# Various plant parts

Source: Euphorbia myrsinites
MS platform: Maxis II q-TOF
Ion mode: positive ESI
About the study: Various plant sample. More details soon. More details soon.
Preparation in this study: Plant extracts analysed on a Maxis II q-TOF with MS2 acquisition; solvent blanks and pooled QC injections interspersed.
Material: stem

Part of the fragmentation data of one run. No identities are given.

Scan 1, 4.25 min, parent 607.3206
124.0415 180
147.0808 165
173.1006 169
175.1153 288
195.1181 205
209.1335 125
211.1149 200
223.1128 246
223.1510 141
225.1306 232
245.1561 319
251.1451 182
251.1819 134
253.1251 999
253.1604 142
254.1257 157
263.1439 148
265.1607 265
271.1359 133
279.1391 220
279.1753 422
281.1548 163
283.1697 282
293.1552 237
297.1882 194
309.1493 298
311.1653 521
381.2027 127

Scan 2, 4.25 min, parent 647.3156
221.1343 204
231.1009 120
231.1138 114
233.1369 281
235.1505 107
245.1318 115
249.1314 155
251.1427 151
261.1292 467
263.1437 544
265.1587 162
279.1392 142
281.1570 165
291.1393 519
292.1419 120
293.1562 216
321.1517 297
323.1635 156
339.1610 120
349.1849 156
351.1616 859
352.1659 158
369.1755 152
439.2166 244
585.2470 999
586.2499 503
587.2443 220
645.2673 811

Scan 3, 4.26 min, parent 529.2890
173.0972 347
175.1129 768
221.1335 146
223.1167 193
223.1506 198
245.1559 823
246.1597 176
247.1504 135
251.1436 188
263.1454 274
264.1465 112
265.1609 725
266.1665 89
275.1464 150
281.1574 244
283.1707 563
284.1734 119
293.1562 999
294.1563 213
311.1656 643
312.1732 139
325.1819 107
353.2136 136
381.2080 484
382.2105 113
399.2156 99
441.2283 172
469.2577 195

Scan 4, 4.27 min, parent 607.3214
124.0418 176
133.0660 122
147.0807 114
175.1132 350
181.1029 83
209.1369 94
211.1137 282
223.1141 370
223.1499 118
225.1307 158
245.1559 462
251.1479 128
251.1827 110
253.1247 999
254.1289 165
263.1466 147
265.1621 207
279.1398 122
279.1764 458
281.1536 108
283.1693 196
293.1541 214
297.1833 127
309.1496 83
311.1675 425
341.1797 107
381.2064 112
399.2134 139

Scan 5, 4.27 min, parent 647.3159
219.1167 130
221.1334 136
231.1069 208
233.1358 217
235.1488 112
245.1348 105
249.1340 105
261.1315 460
263.1448 283
273.1331 132
279.1434 133
283.1737 131
291.1403 331
293.1579 359
309.1517 215
311.1652 157
321.1471 287
321.1792 102
323.1672 247
351.1594 916
352.1622 217
369.1743 96
379.1956 101
439.2119 420
585.2444 999
586.2532 562
587.2484 249
645.2697 793

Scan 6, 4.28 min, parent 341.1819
70.0750 137
87.0415 107
88.9886 138
91.0555 182
123.0794 97
133.0659 474
141.0694 125
143.0785 100
149.1407 113
169.1040 112
180.0968 177
182.1108 163
183.1226 110
186.0258 112
193.1008 138
194.0991 127
195.1189 302
196.1266 175
207.1185 175
208.0892 127
211.1119 579
223.1159 771
225.1292 103
235.1120 309
241.1962 103
253.1270 999
284.1751 120
298.2006 100

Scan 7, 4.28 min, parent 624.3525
133.0663 73
173.0983 73
175.1145 284
211.1144 108
223.1144 171
225.1302 145
245.1570 459
246.1599 84
253.1264 999
254.1290 152
265.1617 117
271.1357 134
283.1721 171
293.1564 212
311.1670 303
312.1706 68
329.1778 64
341.1775 152
381.2090 141
399.2197 136
401.1985 64
441.2295 75
459.2398 87
469.2614 137
487.2698 57
529.2820 197
530.2844 63
547.2917 71

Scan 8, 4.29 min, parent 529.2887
173.0979 279
175.1135 741
176.1176 117
221.1345 122
223.1137 171
223.1529 217
233.1343 82
235.1511 87
245.1559 851
246.1574 126
247.1528 131
251.1457 183
263.1451 387
264.1490 91
265.1620 634
266.1641 154
275.1446 125
281.1588 125
283.1712 369
293.1571 999
294.1588 186
311.1647 493
312.1700 162
353.2115 151
381.2086 344
399.2183 82
441.2265 234
469.2595 124

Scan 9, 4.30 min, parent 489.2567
133.0659 134
163.0782 16
181.1034 51
183.0876 19
183.1180 73
195.1211 51
207.1180 61
209.1295 18
211.1142 183
223.1136 42
225.1302 158
226.1344 36
235.1150 51
236.1179 21
243.1400 26
253.1257 999
254.1274 194
255.1262 33
271.1343 59
295.1728 26
311.1601 16
313.1828 53
314.1848 18
341.1779 65
401.2058 42
402.2020 15
429.2272 38
453.3356 15

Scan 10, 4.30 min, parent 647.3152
231.1057 116
233.1348 228
245.1368 250
247.1473 108
249.1366 150
261.1295 302
262.1324 105
263.1459 322
265.1618 116
273.1358 122
281.1552 162
291.1390 519
293.1589 133
309.1486 281
321.1483 525
323.1630 131
324.1681 102
339.1640 128
341.1759 101
351.1609 999
352.1633 248
369.1735 162
439.2106 460
440.2160 95
585.2524 891
586.2506 580
587.2521 317
645.2699 946

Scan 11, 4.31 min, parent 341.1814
91.0546 225
93.0700 137
95.0880 299
109.0991 141
129.0704 256
133.0722 280
165.0825 128
176.0800 249
181.1054 154
183.1211 524
193.1585 132
195.1178 999
196.1188 158
205.1113 258
207.1164 273
207.1736 130
208.0964 381
208.1175 230
209.0953 245
211.1138 420
223.1145 563
225.1308 492
226.1389 243
251.0726 134
253.1259 912
253.2020 152
279.1005 308
325.9989 219

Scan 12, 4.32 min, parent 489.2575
133.0642 125
151.1194 22
175.1102 29
181.1025 69
183.1204 60
193.0990 21
195.1211 27
207.1208 30
209.1348 23
211.1143 186
212.1142 31
223.1151 28
223.1558 23
225.1301 200
226.1329 55
235.1152 38
239.1436 25
253.1247 999
254.1258 150
267.1745 29
271.1376 85
295.1709 70
296.1805 23
313.1804 72
341.1758 76
401.1945 41
471.3545 27
487.2725 21
